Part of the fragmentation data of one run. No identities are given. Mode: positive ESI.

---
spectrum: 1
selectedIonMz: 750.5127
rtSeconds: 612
mz: [148.9975,575.5018,576.5056,621.4854,622.4880,623.4991,624.5024,747.4885,748.4952,750.5136]
abundance: [100,26,35,28,18,32,16,57,33,26]

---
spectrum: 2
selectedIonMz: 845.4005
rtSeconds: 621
mz: [270.9046,271.9037,467.2516,575.5055,576.5103,597.4856,743.4621,759.4590,843.4000,845.4003]
abundance: [31,9,9,22,8,9,14,13,9,100]

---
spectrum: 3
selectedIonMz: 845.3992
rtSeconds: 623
mz: [227.0050,270.9054,467.2445,575.5024,576.5012,597.4852,743.4559,744.4615,759.4518,845.3995]
abundance: [7,21,6,10,9,9,20,6,6,100]

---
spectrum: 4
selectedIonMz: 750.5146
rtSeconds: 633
mz: [148.9975,576.5067,601.5184,621.4836,622.4895,623.4974,625.5126,747.4911,748.4946,750.5150]
abundance: [100,36,20,31,15,35,16,62,33,18]

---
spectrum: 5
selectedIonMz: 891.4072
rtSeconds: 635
mz: [148.9969,575.5007,576.5029,597.4866,598.4878,599.4940,723.4945,724.4969,725.5024,745.4685]
abundance: [39,14,7,37,15,6,100,47,11,5]

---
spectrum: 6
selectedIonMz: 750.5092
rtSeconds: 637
mz: [148.9969,575.5048,576.5084,601.5191,621.4816,622.4913,623.4982,747.4915,748.4967,750.5134]
abundance: [100,15,34,16,26,19,35,55,21,19]

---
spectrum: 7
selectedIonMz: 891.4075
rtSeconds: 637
mz: [148.9966,575.5013,576.5063,597.4881,598.4933,599.4882,723.4927,724.4941,725.4991,745.4819]
abundance: [37,13,4,27,18,5,100,48,13,6]

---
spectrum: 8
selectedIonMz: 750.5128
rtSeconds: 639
mz: [148.9976,467.2535,576.5082,601.5206,621.4860,622.4917,623.4996,747.4891,748.4941,750.5105]
abundance: [100,12,31,16,28,12,32,50,23,17]

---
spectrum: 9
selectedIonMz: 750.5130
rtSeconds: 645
mz: [148.9974,575.5060,576.5087,601.5242,621.4869,622.4893,623.5021,747.4896,748.4919,750.5110]
abundance: [100,14,27,12,22,12,26,45,21,16]

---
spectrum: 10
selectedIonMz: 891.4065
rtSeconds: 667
mz: [148.9969,575.5049,576.5073,597.4833,598.4915,723.4952,724.4968,725.5035,745.4785,746.4774]
abundance: [35,15,7,42,18,100,41,10,7,4]

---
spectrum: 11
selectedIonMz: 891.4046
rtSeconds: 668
mz: [148.9974,467.2533,575.5049,576.5038,597.4833,598.4888,723.4961,724.4962,725.4985,745.4783]
abundance: [44,7,16,6,34,14,100,43,14,7]

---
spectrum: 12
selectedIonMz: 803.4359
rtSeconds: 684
mz: [467.2556,489.2341,659.5801,745.4751,746.4818,747.4791,800.5201,803.4352]
abundance: [3,5,3,100,53,15,3,5]

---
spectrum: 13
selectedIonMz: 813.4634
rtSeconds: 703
mz: [467.2595,468.2641,489.2375,745.4755,746.3038,746.4820,747.4828]
abundance: [3,3,6,100,3,51,11]

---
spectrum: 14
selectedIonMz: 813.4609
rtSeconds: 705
mz: [443.2541,467.2527,489.2359,745.4755,746.3816,746.4802,747.4840]
abundance: [5,4,3,100,4,58,11]

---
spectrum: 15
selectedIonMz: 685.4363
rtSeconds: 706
mz: [683.4454,685.4363]
abundance: [2,100]

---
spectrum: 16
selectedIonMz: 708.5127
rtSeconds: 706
mz: [439.2153,495.2671,496.2662,551.3326,552.3337,607.3912,608.3939,663.4540,664.4593,665.4577]
abundance: [8,51,19,71,24,82,44,100,44,7]

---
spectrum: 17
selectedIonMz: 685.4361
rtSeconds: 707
mz: [685.4367]
abundance: [100]

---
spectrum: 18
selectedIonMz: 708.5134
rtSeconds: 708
mz: [439.2102,495.2672,496.2709,551.3290,552.3317,607.3939,608.3955,663.4544,664.4615,665.4650]
abundance: [8,47,28,100,26,88,41,78,46,12]

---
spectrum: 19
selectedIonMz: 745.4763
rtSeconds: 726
mz: [148.9970,301.2112,325.2112,443.2570,465.2353,467.2523,468.2565,489.2349,621.4857,745.4764]
abundance: [5,9,5,3,3,8,3,8,3,100]

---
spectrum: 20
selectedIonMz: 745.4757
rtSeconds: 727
mz: [148.9975,170.9795,301.2105,325.2105,443.2563,465.2386,467.2542,489.2367,621.4820,745.4761]
abundance: [5,4,7,5,3,4,8,7,2,100]

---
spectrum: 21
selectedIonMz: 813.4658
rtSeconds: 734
mz: [216.9236,325.2111,467.2540,489.2349,745.4777,746.4796,747.4805]
abundance: [2,3,4,3,100,37,11]

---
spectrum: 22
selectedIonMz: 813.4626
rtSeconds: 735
mz: [170.9812,301.2130,467.2507,745.4766,746.4808,747.4887,748.4816]
abundance: [2,4,3,100,42,11,3]

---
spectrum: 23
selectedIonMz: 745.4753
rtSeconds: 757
mz: [148.9968,301.2108,325.2100,465.2376,467.2530,489.2377,490.2400,599.5054,621.4879,745.4763]
abundance: [7,5,4,3,7,7,3,5,6,100]

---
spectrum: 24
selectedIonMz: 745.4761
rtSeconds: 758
mz: [148.9969,170.9800,301.2104,325.2135,465.2338,467.2549,489.2345,599.5046,621.4857,745.4750]
abundance: [11,4,6,4,4,9,9,4,5,100]

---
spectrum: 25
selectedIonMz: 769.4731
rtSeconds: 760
mz: [170.9823,226.9498,325.2120,467.2555,489.2334,490.2377,744.4928,767.4884,769.4752]
abundance: [5,6,19,9,13,5,3,3,100]

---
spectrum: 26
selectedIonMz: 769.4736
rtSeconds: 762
mz: [170.9778,226.9514,325.2115,326.2115,467.2529,489.2314,490.2447,767.4588,769.4766]
abundance: [6,7,11,3,6,14,4,3,100]

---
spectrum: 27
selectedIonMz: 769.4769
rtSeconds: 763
mz: [170.9806,226.9512,325.2103,326.2110,467.1613,467.2550,468.2557,489.2365,490.2305,769.4778]
abundance: [5,7,12,3,2,13,4,19,4,100]

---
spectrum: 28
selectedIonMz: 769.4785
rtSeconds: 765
mz: [158.9626,170.9782,226.9519,325.2126,327.2219,467.2561,489.2350,490.2389,767.4606,769.4752]
abundance: [3,5,8,14,3,10,15,3,3,100]

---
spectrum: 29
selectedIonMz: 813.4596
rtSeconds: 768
mz: [170.9805,301.2082,325.2110,467.2516,489.2318,745.3024,745.4762,746.4804,747.4832]
abundance: [2,2,3,3,3,2,100,47,12]

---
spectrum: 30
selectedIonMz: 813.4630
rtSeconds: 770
mz: [226.9549,325.2105,467.2539,489.2332,743.4667,745.3480,745.4747,746.4792,747.4840,748.4902]
abundance: [3,3,3,3,2,2,100,44,10,3]

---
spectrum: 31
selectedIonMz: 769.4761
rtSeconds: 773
mz: [170.9812,226.9523,325.2106,326.2144,433.2059,467.2543,468.2556,489.2358,490.2440,769.4747]
abundance: [4,3,17,2,2,8,2,12,3,100]

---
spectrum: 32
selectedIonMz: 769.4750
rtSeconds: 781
mz: [170.9818,195.0049,325.2115,326.2187,327.2288,467.2560,468.2521,489.2359,490.2390,769.4763]
abundance: [5,1,17,4,2,10,3,16,4,100]

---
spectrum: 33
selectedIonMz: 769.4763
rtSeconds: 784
mz: [170.9783,226.9512,325.2118,467.2577,468.2531,489.2372,490.2380,599.5099,767.4698,769.4753]
abundance: [5,2,13,10,2,15,5,2,2,100]

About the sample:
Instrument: maXis
Run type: blank
Method: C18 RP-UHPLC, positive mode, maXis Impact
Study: GFOP - Food - Plate20 fruit/veg
Keywords: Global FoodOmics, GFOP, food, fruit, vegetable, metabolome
